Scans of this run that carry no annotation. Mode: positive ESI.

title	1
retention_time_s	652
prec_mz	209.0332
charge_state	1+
84.9596 [100]
98.9865 [6]
100.9582 [3]
101.9865 [2]
102.9702 [8]
116.9979 [2]
135.0798 [8]
144.9898 [15]
145.9666 [1]
149.0130 [2]
162.9576 [1]
162.9972 [21]
177.0093 [3]
181.0078 [2]
END

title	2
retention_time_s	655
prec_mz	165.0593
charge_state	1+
84.9596 [100]
91.9387 [2]
102.0093 [2]
102.9701 [16]
104.9479 [9]
104.9633 [2]
105.9647 [3]
106.9636 [9]
116.9857 [7]
119.0189 [2]
120.0199 [10]
120.9808 [5]
121.0165 [5]
122.9581 [2]
125.0390 [2]
134.9963 [8]
138.0304 [2]
152.9691 [2]
END

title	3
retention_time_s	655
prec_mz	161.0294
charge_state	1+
88.0221 [4]
96.9377 [18]
113.0188 [14]
114.9482 [12]
115.0145 [100]
116.9648 [4]
119.0185 [6]
119.0858 [5]
127.0346 [43]
129.0302 [92]
132.9587 [19]
133.0250 [19]
133.1009 [5]
146.9713 [16]
146.9934 [6]
147.0177 [9]
147.0412 [11]
159.0130 [13]
END

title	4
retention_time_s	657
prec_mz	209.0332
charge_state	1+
84.9597 [100]
98.9865 [6]
100.9589 [3]
101.9856 [2]
102.9701 [15]
116.9834 [1]
116.9972 [3]
120.9814 [3]
134.9977 [2]
135.0811 [1]
144.9903 [11]
145.9668 [1]
149.0119 [2]
162.9595 [2]
162.9987 [29]
177.0093 [5]
181.0053 [4]
END

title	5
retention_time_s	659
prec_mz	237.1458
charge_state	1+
84.9594 [27]
90.9763 [16]
144.9936 [9]
163.0006 [14]
174.9529 [20]
179.1063 [21]
190.9515 [15]
190.9955 [39]
191.0630 [14]
192.0710 [15]
192.9632 [59]
204.9638 [30]
205.0110 [30]
206.9802 [13]
208.9607 [36]
218.9793 [12]
222.9744 [100]
223.9759 [10]
END

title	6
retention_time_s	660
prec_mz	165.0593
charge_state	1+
70.9802 [2]
84.9597 [100]
91.9388 [2]
102.9703 [16]
104.9480 [9]
104.9634 [3]
105.9649 [3]
106.9638 [10]
116.9858 [7]
119.0190 [2]
120.0200 [11]
120.9809 [5]
121.0165 [5]
122.9581 [2]
125.0388 [2]
134.9965 [8]
138.0308 [3]
152.9695 [2]
END

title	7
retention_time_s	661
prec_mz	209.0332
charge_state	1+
84.9596 [100]
98.9863 [8]
100.9584 [3]
101.9859 [2]
102.9701 [12]
117.0003 [3]
120.9811 [2]
131.0017 [1]
144.9483 [2]
144.9904 [14]
145.9666 [2]
149.0130 [2]
162.9598 [2]
162.9989 [27]
177.0081 [4]
177.9937 [1]
181.0048 [3]
END

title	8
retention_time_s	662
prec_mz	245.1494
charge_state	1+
84.9596 [5]
157.0967 [11]
168.9255 [2]
183.9118 [44]
185.9281 [5]
186.9362 [3]
198.9861 [5]
199.9430 [13]
201.9224 [24]
203.9382 [11]
212.9462 [2]
213.0428 [3]
213.9586 [15]
217.9537 [28]
219.9320 [6]
231.0511 [6]
231.9694 [14]
245.1508 [100]
END

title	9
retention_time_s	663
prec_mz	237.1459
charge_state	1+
84.9598 [10]
90.9762 [8]
163.0035 [4]
174.9544 [7]
178.0557 [4]
179.1062 [5]
190.9500 [6]
190.9957 [15]
191.0629 [6]
192.0685 [6]
192.9642 [22]
193.9634 [3]
204.9638 [11]
205.0109 [12]
206.9799 [6]
208.9609 [16]
222.9746 [36]
237.1492 [100]
END

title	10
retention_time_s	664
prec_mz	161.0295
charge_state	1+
96.9376 [19]
97.0044 [3]
113.0188 [15]
114.9482 [13]
115.0145 [98]
116.9656 [3]
119.0155 [7]
119.9508 [3]
127.0346 [42]
129.0302 [100]
132.9582 [17]
133.0247 [19]
133.0616 [4]
146.9713 [16]
146.9932 [4]
147.0170 [9]
147.0408 [12]
159.0134 [12]
END

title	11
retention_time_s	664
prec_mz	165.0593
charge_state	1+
84.9595 [100]
91.9391 [2]
102.0092 [2]
102.9701 [17]
104.9479 [10]
104.9633 [3]
105.9646 [3]
106.9636 [10]
116.9856 [7]
119.0185 [2]
120.0199 [11]
120.9806 [6]
121.0162 [6]
122.9570 [2]
125.0388 [2]
134.9962 [8]
138.0304 [2]
152.9694 [2]
END

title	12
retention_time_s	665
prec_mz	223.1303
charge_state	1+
84.9598 [24]
90.9475 [8]
127.9559 [9]
145.9657 [27]
149.0235 [100]
149.9597 [14]
159.9835 [7]
163.0282 [11]
163.9764 [30]
167.9710 [6]
177.9641 [34]
177.9943 [12]
181.9869 [7]
191.0233 [12]
191.1049 [15]
191.9807 [11]
195.9749 [6]
223.1325 [62]
END

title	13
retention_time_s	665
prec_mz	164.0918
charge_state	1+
56.9424 [10]
72.9371 [24]
74.9527 [16]
88.9684 [31]
90.9477 [26]
99.9350 [45]
101.0082 [18]
104.9633 [100]
105.9347 [18]
117.9458 [48]
118.9426 [14]
119.0189 [62]
122.9739 [19]
131.9613 [15]
132.9582 [27]
135.9566 [13]
149.9728 [12]
150.9687 [27]
END

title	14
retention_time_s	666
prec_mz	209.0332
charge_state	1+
84.9597 [100]
98.9866 [6]
100.9579 [3]
101.9864 [2]
102.9702 [15]
116.9843 [2]
116.9978 [2]
120.9808 [3]
134.9957 [1]
135.0081 [1]
135.0800 [1]
144.9482 [1]
144.9903 [10]
149.0119 [2]
162.9595 [2]
162.9985 [28]
177.0094 [5]
181.0066 [4]
END

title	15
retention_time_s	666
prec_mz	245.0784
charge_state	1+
84.9598 [5]
157.0973 [16]
168.9256 [5]
171.0050 [17]
183.9120 [57]
185.9282 [7]
198.9844 [9]
199.9437 [18]
201.9220 [29]
203.9380 [13]
213.9579 [19]
217.0315 [6]
217.9536 [36]
219.9325 [10]
230.9543 [5]
231.0508 [10]
231.9685 [19]
245.0800 [100]
END

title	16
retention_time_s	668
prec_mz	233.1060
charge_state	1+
56.9648 [4]
60.0806 [3]
84.9595 [4]
154.9407 [2]
169.0521 [5]
171.0060 [3]
172.9504 [3]
175.0009 [6]
187.0018 [4]
187.0625 [15]
189.0170 [12]
201.0193 [6]
205.0108 [16]
205.0746 [100]
206.0787 [3]
219.0272 [38]
219.0889 [10]
223.0852 [41]
END

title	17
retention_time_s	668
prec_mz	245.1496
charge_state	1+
84.9597 [4]
157.0970 [11]
168.9248 [3]
171.0049 [6]
183.9118 [39]
185.9286 [4]
198.9863 [6]
199.9431 [13]
201.9222 [17]
203.9373 [8]
213.0385 [3]
213.9595 [12]
217.0315 [3]
217.9537 [23]
219.9333 [3]
231.0488 [5]
231.9682 [11]
245.1488 [100]
END

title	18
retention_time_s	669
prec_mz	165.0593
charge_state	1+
84.9596 [100]
91.9390 [2]
102.9701 [17]
104.9480 [10]
104.9635 [3]
105.9645 [3]
106.0040 [2]
106.9636 [10]
116.9858 [7]
119.0188 [2]
120.0200 [11]
120.9808 [6]
121.0163 [5]
122.9582 [2]
125.0389 [2]
134.9964 [8]
138.0303 [3]
152.9692 [3]
END

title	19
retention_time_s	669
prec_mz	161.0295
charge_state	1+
96.9375 [16]
97.0036 [4]
113.0186 [15]
114.9482 [12]
115.0145 [100]
116.9662 [3]
119.0187 [6]
119.9506 [3]
127.0344 [44]
128.9666 [3]
129.0301 [95]
132.9581 [18]
133.0248 [20]
146.9714 [16]
146.9932 [4]
147.0176 [9]
147.0412 [11]
159.0127 [11]
END

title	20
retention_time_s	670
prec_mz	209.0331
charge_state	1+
57.0702 [1]
84.9596 [100]
98.9865 [7]
100.9580 [3]
101.9858 [2]
102.9700 [15]
116.9832 [1]
116.9970 [3]
120.9807 [3]
134.9968 [1]
135.0083 [1]
144.9902 [13]
149.0107 [2]
153.0906 [3]
162.9591 [2]
162.9987 [31]
177.0081 [5]
181.0072 [4]
END

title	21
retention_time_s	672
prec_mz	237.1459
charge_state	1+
84.9600 [11]
90.9763 [10]
144.9920 [4]
163.0003 [8]
163.0320 [4]
174.9537 [6]
179.1072 [4]
181.0431 [7]
190.9512 [8]
190.9957 [18]
192.9641 [22]
204.9641 [10]
205.0110 [14]
205.1216 [6]
206.9785 [7]
208.9600 [16]
222.9747 [35]
237.1498 [100]
END

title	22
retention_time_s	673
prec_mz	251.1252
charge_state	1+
84.9588 [2]
98.9842 [8]
174.9539 [1]
188.9686 [7]
191.0625 [1]
192.9636 [3]
204.9299 [2]
205.0101 [6]
206.9799 [20]
207.9787 [2]
218.9812 [7]
219.0508 [3]
220.9948 [3]
222.9766 [2]
223.0912 [3]
236.9914 [13]
237.9896 [1]
251.1236 [100]
END

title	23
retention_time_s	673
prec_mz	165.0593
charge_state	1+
84.9596 [100]
91.9389 [2]
102.9702 [17]
104.9482 [10]
104.9636 [3]
105.9647 [3]
106.0042 [2]
106.9636 [11]
116.9857 [7]
119.0188 [2]
120.0199 [12]
120.9807 [6]
121.0163 [6]
122.9571 [2]
125.0389 [2]
134.9963 [9]
138.0306 [3]
152.9694 [3]
END

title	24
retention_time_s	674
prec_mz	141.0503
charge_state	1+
74.0958 [4]
75.0998 [10]
82.9477 [5]
95.0092 [7]
95.0847 [5]
96.9628 [11]
113.0188 [85]
123.0551 [5]
125.0392 [5]
127.0343 [100]
END

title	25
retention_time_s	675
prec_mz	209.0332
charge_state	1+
84.9597 [100]
98.9865 [6]
100.9586 [3]
101.9865 [2]
102.9702 [14]
116.9834 [1]
116.9974 [3]
120.9810 [3]
131.0019 [1]
134.9956 [1]
135.0803 [1]
144.9905 [12]
149.0114 [2]
162.9594 [2]
162.9986 [29]
177.0085 [5]
181.0066 [4]
END

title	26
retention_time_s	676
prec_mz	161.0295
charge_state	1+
96.9374 [18]
97.0043 [3]
113.0187 [14]
114.9480 [13]
115.0144 [100]
116.9657 [3]
119.0183 [5]
119.9509 [4]
127.0343 [44]
129.0300 [93]
132.9584 [21]
133.0245 [21]
133.0648 [3]
146.9716 [18]
146.9930 [3]
147.0168 [9]
147.0407 [11]
159.0130 [11]
END

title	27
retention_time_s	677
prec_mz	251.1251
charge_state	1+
84.9598 [7]
98.9841 [46]
149.0596 [33]
174.9530 [9]
188.9698 [40]
192.9649 [12]
205.0082 [26]
205.1223 [28]
206.9799 [100]
207.9802 [7]
208.9550 [6]
218.9816 [36]
219.0517 [12]
220.9976 [11]
222.9788 [6]
233.1163 [44]
236.9905 [73]
237.9917 [7]
END

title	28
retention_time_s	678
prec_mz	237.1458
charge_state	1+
84.9595 [12]
90.9764 [13]
163.0035 [8]
174.9559 [8]
179.1080 [6]
181.0434 [5]
190.9538 [8]
190.9976 [22]
192.9642 [27]
204.9659 [14]
205.0122 [13]
205.1214 [4]
206.9833 [9]
208.9601 [17]
217.8558 [4]
222.9748 [40]
223.9778 [5]
237.1493 [100]
END

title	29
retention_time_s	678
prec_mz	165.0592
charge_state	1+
84.9596 [100]
91.9387 [3]
102.0091 [2]
102.9701 [16]
104.9480 [11]
104.9634 [3]
105.9645 [4]
106.9637 [12]
116.9857 [7]
119.0188 [2]
120.0199 [13]
120.9807 [5]
121.0163 [5]
122.9583 [2]
125.0388 [2]
134.9963 [8]
138.0303 [3]
152.9691 [3]
END

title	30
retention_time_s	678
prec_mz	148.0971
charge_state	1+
84.9596 [100]
88.0756 [3]
102.9701 [15]
111.0231 [1]
116.9856 [3]
120.9811 [4]
121.0276 [10]
134.9962 [2]
148.0942 [2]
END

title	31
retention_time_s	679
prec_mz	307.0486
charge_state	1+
56.9651 [7]
84.9594 [50]
103.0062 [10]
158.9281 [11]
165.0481 [20]
207.0286 [35]
214.9200 [6]
225.0426 [100]
232.9288 [40]
233.0120 [6]
239.0600 [6]
243.0543 [20]
250.9379 [16]
251.0230 [52]
260.8915 [7]
269.0327 [87]
275.1145 [6]
307.0480 [95]
END

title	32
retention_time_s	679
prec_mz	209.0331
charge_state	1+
84.9596 [100]
98.9864 [6]
100.9578 [3]
101.9864 [2]
102.9701 [17]
116.9833 [1]
116.9974 [4]
120.9803 [4]
134.9966 [1]
135.0089 [2]
144.9904 [11]
149.0223 [6]
162.9596 [2]
162.9990 [33]
163.0390 [12]
177.0123 [6]
177.0557 [2]
181.0072 [4]
END

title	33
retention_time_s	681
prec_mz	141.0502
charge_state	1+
75.1001 [4]
82.9472 [6]
95.0092 [7]
95.0863 [4]
96.9630 [8]
97.0395 [3]
98.9423 [5]
99.0032 [6]
113.0187 [88]
115.0947 [3]
123.0564 [4]
127.0143 [4]
127.0344 [100]
END

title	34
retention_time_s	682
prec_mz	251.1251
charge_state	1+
84.9595 [9]
98.9842 [39]
149.0592 [38]
158.9267 [6]
174.9545 [6]
188.9688 [41]
192.9643 [14]
204.9688 [6]
205.0101 [33]
205.1221 [37]
206.9795 [100]
218.9814 [31]
219.0514 [11]
220.9959 [11]
222.9761 [7]
233.1161 [35]
236.9911 [74]
237.9901 [7]
END

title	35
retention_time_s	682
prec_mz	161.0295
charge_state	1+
88.0217 [3]
96.9376 [18]
97.0040 [4]
113.0189 [13]
114.9483 [13]
115.0145 [100]
119.0185 [6]
119.9504 [4]
127.0346 [43]
129.0302 [94]
132.9585 [18]
133.0247 [18]
133.0646 [3]
146.9719 [17]
146.9932 [3]
147.0171 [9]
147.0408 [11]
159.0133 [10]
END

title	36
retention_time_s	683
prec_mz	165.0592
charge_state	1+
84.9596 [100]
91.9391 [3]
102.0093 [2]
102.9702 [15]
104.9479 [11]
104.9634 [3]
105.9646 [3]
106.9637 [11]
116.9857 [7]
119.0187 [2]
120.0200 [12]
120.9807 [5]
121.0164 [6]
122.9581 [2]
125.0388 [2]
134.9964 [7]
138.0307 [3]
152.9690 [3]
END

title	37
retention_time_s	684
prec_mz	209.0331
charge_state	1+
84.9596 [100]
98.9864 [6]
100.9581 [3]
101.9862 [2]
102.9701 [16]
116.9996 [4]
120.9808 [4]
134.9971 [2]
135.0083 [2]
144.9478 [1]
144.9906 [12]
149.0105 [3]
162.9594 [2]
162.9987 [31]
177.0114 [6]
181.0070 [4]
END

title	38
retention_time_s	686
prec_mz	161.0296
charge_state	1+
88.0214 [3]
96.9375 [18]
97.0039 [3]
102.9484 [3]
113.0188 [14]
114.9483 [11]
115.0145 [100]
116.9659 [3]
119.0155 [7]
127.0345 [43]
129.0302 [96]
132.9582 [19]
133.0247 [19]
137.0303 [2]
146.9719 [16]
147.0173 [9]
147.0411 [12]
159.0135 [9]
END

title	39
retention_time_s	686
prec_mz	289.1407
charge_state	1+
84.9596 [10]
90.9765 [45]
204.9471 [3]
214.9344 [4]
216.9136 [5]
220.9338 [22]
224.9195 [6]
229.0734 [3]
234.9268 [3]
242.9285 [43]
243.0911 [3]
243.9285 [4]
256.9449 [6]
257.1136 [100]
258.1175 [6]
260.9385 [10]
275.1231 [3]
289.1374 [56]
END

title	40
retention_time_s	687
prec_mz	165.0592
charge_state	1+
70.9802 [2]
84.9597 [100]
91.9392 [3]
102.0092 [2]
102.9702 [14]
104.9481 [12]
104.9635 [3]
105.9650 [3]
106.9637 [12]
116.9858 [7]
119.0188 [2]
120.0200 [13]
120.9806 [4]
121.0164 [6]
125.0389 [2]
134.9965 [8]
138.0304 [3]
152.9696 [3]
END

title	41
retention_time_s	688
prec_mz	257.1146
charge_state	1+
84.9596 [28]
132.9040 [4]
182.9066 [4]
186.9400 [5]
192.9409 [4]
200.9201 [8]
201.9446 [5]
204.9489 [7]
210.9503 [34]
214.9339 [11]
216.9116 [13]
224.9191 [6]
224.9632 [7]
228.9602 [11]
234.9234 [8]
242.9289 [57]
243.9315 [6]
257.1119 [100]
END

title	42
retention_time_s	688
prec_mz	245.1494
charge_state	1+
84.9599 [4]
157.0968 [10]
168.9250 [3]
183.9121 [36]
185.9284 [4]
186.9370 [2]
198.9881 [6]
199.9434 [12]
201.9222 [18]
203.9390 [9]
213.0009 [2]
213.9588 [12]
217.0333 [3]
217.9538 [23]
219.9323 [6]
231.0511 [6]
231.9693 [12]
245.1501 [100]
END

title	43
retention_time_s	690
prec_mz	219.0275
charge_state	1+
84.9598 [7]
107.0488 [2]
135.0803 [3]
141.0005 [5]
156.9897 [4]
172.9860 [4]
173.0142 [3]
175.0012 [14]
186.9990 [15]
189.0169 [3]
190.9941 [19]
191.0584 [3]
200.9246 [3]
201.0172 [2]
203.1437 [4]
204.9394 [2]
205.0115 [100]
205.0552 [3]
END

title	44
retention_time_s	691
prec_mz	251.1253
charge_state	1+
84.9594 [13]
98.9842 [50]
174.9543 [7]
174.9914 [6]
186.9996 [4]
188.9694 [35]
192.9639 [16]
204.9288 [7]
204.9690 [6]
205.0099 [34]
206.9796 [100]
207.9795 [8]
218.9806 [37]
219.0505 [12]
219.1337 [5]
220.9952 [11]
236.9902 [83]
237.9915 [7]
END

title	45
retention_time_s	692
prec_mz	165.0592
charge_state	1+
84.9596 [100]
91.9390 [3]
102.0094 [2]
102.9702 [16]
104.9482 [11]
104.9635 [3]
105.9647 [3]
106.0039 [2]
106.9637 [12]
116.9857 [7]
119.0188 [2]
120.0200 [13]
120.9807 [6]
121.0165 [6]
122.9584 [2]
134.9964 [8]
138.0303 [3]
152.9695 [3]
END

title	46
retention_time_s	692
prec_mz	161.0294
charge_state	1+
88.0217 [3]
96.9375 [18]
97.0038 [4]
102.9480 [3]
113.0187 [14]
114.9481 [13]
115.0144 [100]
119.0189 [6]
119.9507 [3]
127.0345 [44]
128.9644 [3]
129.0301 [97]
132.9581 [19]
133.0247 [20]
146.9716 [16]
147.0175 [9]
147.0412 [11]
159.0132 [10]
END

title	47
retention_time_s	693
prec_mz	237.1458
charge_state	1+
84.9596 [13]
90.9769 [11]
163.0010 [8]
174.9539 [6]
177.1245 [3]
179.1036 [5]
190.9507 [9]
190.9951 [24]
192.9639 [25]
204.9633 [10]
205.0114 [13]
206.9805 [6]
208.9601 [17]
218.9803 [3]
219.1354 [4]
222.9734 [37]
223.9725 [4]
237.1498 [100]
END

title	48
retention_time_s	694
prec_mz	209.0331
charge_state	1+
84.9595 [100]
98.9863 [6]
100.9582 [3]
101.9864 [2]
102.9700 [14]
116.9833 [1]
116.9973 [3]
120.9807 [4]
131.0020 [1]
134.9973 [1]
135.0071 [1]
144.9901 [11]
149.0109 [2]
162.9594 [2]
162.9987 [29]
177.0085 [5]
181.0061 [4]
194.9769 [2]
END

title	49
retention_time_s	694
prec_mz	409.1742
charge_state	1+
84.9595 [6]
98.9751 [25]
110.9751 [11]
116.9854 [6]
128.9855 [7]
143.0013 [6]
144.9804 [14]
162.9911 [7]
170.9961 [22]
182.9956 [6]
189.0064 [11]
201.0063 [19]
219.0168 [18]
237.0274 [5]
331.1415 [5]
349.1523 [9]
377.1471 [100]
395.1577 [14]
END

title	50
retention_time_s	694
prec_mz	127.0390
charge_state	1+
69.0330 [2]
80.9925 [4]
81.0339 [3]
93.0125 [1]
95.0082 [7]
97.0073 [3]
97.0273 [2]
99.0032 [20]
109.0274 [2]
111.0227 [5]
113.0188 [100]
125.0389 [2]
END

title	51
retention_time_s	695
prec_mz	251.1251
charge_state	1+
74.0533 [1]
84.9596 [2]
98.9842 [8]
174.9545 [1]
174.9913 [1]
188.9689 [7]
192.9625 [2]
204.9708 [2]
205.0101 [6]
206.9394 [1]
206.9796 [18]
218.0340 [3]
218.9791 [6]
219.0515 [2]
220.9935 [2]
236.9917 [14]
237.9880 [2]
251.1225 [100]
END

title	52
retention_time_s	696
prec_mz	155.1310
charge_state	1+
60.0809 [12]
80.9926 [3]
90.9028 [3]
95.0082 [6]
99.0031 [10]
106.9433 [12]
108.9589 [13]
108.9897 [1]
111.0233 [2]
113.0187 [100]
122.9303 [2]
122.9746 [3]
123.0030 [9]
124.9541 [2]
127.0343 [10]
136.9535 [2]
140.9414 [3]
141.0133 [57]
END

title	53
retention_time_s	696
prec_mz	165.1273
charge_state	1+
56.9424 [13]
68.9821 [20]
72.9372 [20]
74.9527 [29]
86.9528 [19]
86.9925 [10]
88.9683 [73]
90.9477 [16]
101.0082 [55]
102.9473 [7]
104.9633 [100]
118.9425 [16]
119.0189 [88]
120.0200 [9]
122.9737 [9]
132.9583 [41]
137.0291 [8]
150.9685 [19]
END

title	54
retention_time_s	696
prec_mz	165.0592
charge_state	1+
84.9595 [100]
91.9390 [3]
102.0091 [2]
102.9701 [16]
104.9479 [12]
104.9633 [3]
105.9644 [3]
106.9636 [12]
116.9856 [7]
119.0188 [2]
120.0199 [13]
120.9805 [6]
121.0163 [7]
122.9581 [2]
125.0388 [2]
134.9962 [8]
138.0304 [3]
152.9691 [3]
END

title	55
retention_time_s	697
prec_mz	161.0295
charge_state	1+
88.0217 [3]
96.9376 [16]
97.0034 [4]
102.9485 [2]
113.0190 [14]
114.9484 [12]
115.0145 [100]
119.0186 [5]
119.0326 [3]
127.0345 [44]
128.9639 [3]
129.0302 [93]
132.9585 [16]
133.0249 [18]
146.9718 [14]
147.0170 [8]
147.0410 [12]
159.0133 [8]
END

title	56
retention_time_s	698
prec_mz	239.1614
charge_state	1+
56.9650 [63]
70.9798 [5]
71.9518 [16]
84.9595 [26]
90.9764 [5]
109.1005 [4]
123.0796 [5]
151.0442 [4]
180.1759 [18]
193.0526 [6]
199.0625 [4]
207.1342 [19]
211.0637 [100]
212.0643 [5]
224.9634 [10]
225.0797 [12]
226.1795 [16]
229.0742 [54]
END

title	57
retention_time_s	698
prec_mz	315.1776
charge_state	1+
73.9693 [1]
122.9755 [1]
179.0275 [2]
264.0189 [2]
283.1403 [13]
300.1493 [3]
301.1509 [35]
302.1486 [2]
315.1771 [100]
END

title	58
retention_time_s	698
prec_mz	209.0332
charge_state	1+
84.9595 [100]
95.0855 [1]
98.9864 [6]
100.9580 [3]
101.9859 [2]
102.9700 [14]
107.0856 [1]
116.9844 [2]
116.9978 [3]
120.9809 [4]
134.9957 [1]
144.9903 [11]
149.0100 [2]
162.9592 [2]
162.9983 [28]
173.1328 [2]
177.0116 [5]
181.0054 [4]
END

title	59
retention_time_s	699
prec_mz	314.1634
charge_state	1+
256.1585 [2]
264.1274 [2]
282.1371 [41]
283.1393 [2]
300.1478 [100]
301.1519 [3]
314.1634 [11]
END

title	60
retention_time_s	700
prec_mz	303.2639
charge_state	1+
60.0808 [49]
84.9598 [35]
131.0014 [14]
201.0809 [18]
212.9038 [14]
219.0902 [100]
233.1062 [9]
237.1003 [30]
242.9255 [9]
256.8957 [17]
257.1073 [18]
260.9316 [17]
270.9160 [17]
271.1251 [10]
274.9045 [14]
275.1188 [27]
288.9275 [50]
289.1337 [8]
END

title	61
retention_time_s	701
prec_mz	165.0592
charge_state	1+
70.9802 [2]
84.9596 [100]
91.9391 [3]
102.9702 [16]
104.9479 [12]
104.9633 [3]
105.9650 [3]
106.9637 [13]
116.9858 [7]
119.0189 [2]
120.0200 [14]
120.9808 [6]
121.0163 [7]
122.9582 [2]
125.0389 [2]
134.9964 [8]
138.0305 [3]
152.9693 [3]
END

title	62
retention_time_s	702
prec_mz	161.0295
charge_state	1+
96.9378 [19]
97.0035 [4]
102.9479 [3]
113.0189 [14]
114.9486 [12]
115.0145 [100]
116.9659 [3]
119.0186 [6]
119.9506 [3]
127.0345 [45]
129.0301 [95]
132.9585 [18]
133.0248 [19]
137.0300 [3]
146.9719 [15]
147.0162 [10]
147.0406 [12]
159.0129 [8]
END

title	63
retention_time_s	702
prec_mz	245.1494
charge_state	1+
55.9345 [2]
84.9594 [4]
157.0972 [10]
183.9118 [36]
185.9261 [4]
186.9375 [2]
198.9855 [6]
199.9428 [11]
201.9222 [17]
203.9374 [7]
213.9584 [11]
217.0316 [3]
217.9538 [20]
219.9323 [5]
227.1827 [10]
231.0468 [5]
231.9690 [12]
245.1501 [100]
END

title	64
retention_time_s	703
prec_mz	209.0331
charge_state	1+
84.9596 [100]
98.9866 [6]
100.9581 [3]
101.9858 [2]
102.9702 [14]
117.0002 [4]
120.9811 [4]
131.0017 [1]
134.9967 [1]
135.0084 [1]
144.9466 [1]
144.9904 [12]
149.0114 [2]
162.9595 [2]
162.9992 [32]
177.0093 [5]
181.0063 [5]
195.0208 [1]
END

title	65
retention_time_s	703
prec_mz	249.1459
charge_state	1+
84.9597 [5]
156.8905 [2]
174.9011 [5]
187.9737 [2]
192.9114 [7]
202.8966 [9]
202.9860 [2]
203.0246 [7]
204.9873 [5]
210.9213 [2]
217.1199 [53]
218.1250 [3]
220.9061 [24]
220.9836 [2]
221.0308 [3]
235.0041 [3]
238.9158 [6]
249.1476 [100]
END

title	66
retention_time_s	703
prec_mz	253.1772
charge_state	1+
84.9596 [13]
90.9768 [11]
98.9841 [15]
123.0815 [2]
160.9235 [7]
178.9320 [3]
188.9182 [5]
192.9129 [2]
206.9285 [19]
208.9779 [6]
220.9382 [3]
221.1511 [100]
222.1556 [5]
222.9855 [3]
224.9374 [18]
238.9427 [16]
238.9930 [4]
239.9421 [3]
END

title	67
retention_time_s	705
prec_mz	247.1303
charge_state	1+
84.9594 [24]
158.9278 [27]
176.9389 [14]
182.9030 [17]
183.9115 [8]
184.9117 [12]
186.9247 [11]
189.0162 [12]
200.9491 [11]
203.0320 [7]
204.9329 [21]
214.9165 [7]
218.9469 [11]
219.0248 [17]
219.0900 [8]
232.9266 [47]
233.0428 [17]
247.1286 [100]
END

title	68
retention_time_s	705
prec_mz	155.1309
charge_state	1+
60.0809 [11]
80.9926 [3]
90.9032 [4]
95.0083 [6]
95.0854 [2]
99.0032 [10]
106.9434 [13]
108.9590 [12]
108.9907 [1]
111.0231 [2]
113.0188 [100]
122.9295 [2]
122.9746 [3]
123.0032 [9]
124.9542 [2]
127.0344 [11]
140.9413 [2]
141.0133 [58]
END

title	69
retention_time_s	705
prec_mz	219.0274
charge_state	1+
84.9593 [7]
137.1075 [2]
141.0009 [5]
156.9905 [4]
159.1151 [2]
172.9850 [4]
173.0141 [3]
175.0005 [14]
186.9993 [14]
190.9930 [16]
191.0310 [2]
191.0608 [3]
200.9237 [3]
201.0178 [2]
203.1425 [5]
205.0113 [100]
206.0109 [2]
219.0291 [14]
END

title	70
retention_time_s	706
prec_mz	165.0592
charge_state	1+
84.9596 [100]
91.9390 [3]
102.0091 [2]
102.9701 [15]
104.9482 [12]
104.9635 [3]
105.9650 [3]
106.9637 [12]
116.9857 [7]
119.0187 [2]
120.0199 [14]
120.9807 [5]
121.0164 [7]
122.9588 [2]
125.0389 [2]
134.9962 [8]
138.0305 [3]
152.9700 [3]
END

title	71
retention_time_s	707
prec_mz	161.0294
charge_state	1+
96.9376 [18]
97.0036 [4]
105.0038 [3]
113.0188 [13]
114.9486 [11]
115.0145 [100]
119.0190 [7]
119.9512 [3]
127.0345 [46]
129.0302 [96]
132.9584 [18]
133.0246 [18]
133.0612 [3]
137.0268 [3]
146.9723 [17]
147.0174 [10]
147.0413 [11]
159.0131 [9]
END

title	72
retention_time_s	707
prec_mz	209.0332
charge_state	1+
84.9596 [100]
98.9865 [6]
100.9580 [3]
101.9863 [2]
102.9701 [15]
116.9833 [1]
116.9973 [3]
120.9810 [3]
131.0023 [1]
134.9966 [2]
135.0089 [1]
144.9473 [1]
144.9903 [11]
149.0116 [2]
162.9593 [3]
162.9989 [30]
177.0100 [5]
181.0060 [4]
END

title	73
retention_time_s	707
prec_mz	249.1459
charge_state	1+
84.9594 [5]
156.8888 [2]
174.9003 [5]
192.9116 [6]
202.8947 [6]
203.0225 [4]
204.9854 [3]
210.9218 [3]
217.1192 [49]
220.9053 [24]
220.9863 [3]
221.0332 [4]
221.9074 [2]
234.9170 [3]
235.0035 [2]
235.9495 [2]
238.9171 [6]
249.1477 [100]
END

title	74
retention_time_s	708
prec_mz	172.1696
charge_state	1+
80.9450 [5]
96.9625 [10]
98.9549 [2]
112.9672 [3]
116.9659 [10]
129.9853 [2]
130.9816 [13]
131.9529 [2]
140.9517 [2]
141.0020 [2]
144.9971 [8]
154.9818 [2]
156.9971 [6]
158.0169 [14]
158.9634 [3]
159.0127 [100]
159.9841 [2]
172.1697 [9]
END

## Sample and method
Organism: Mus musculus
MS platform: Q Exactive HF
Study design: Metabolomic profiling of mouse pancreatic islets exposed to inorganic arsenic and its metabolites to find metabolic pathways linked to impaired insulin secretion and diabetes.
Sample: material: pancreatic islets
Data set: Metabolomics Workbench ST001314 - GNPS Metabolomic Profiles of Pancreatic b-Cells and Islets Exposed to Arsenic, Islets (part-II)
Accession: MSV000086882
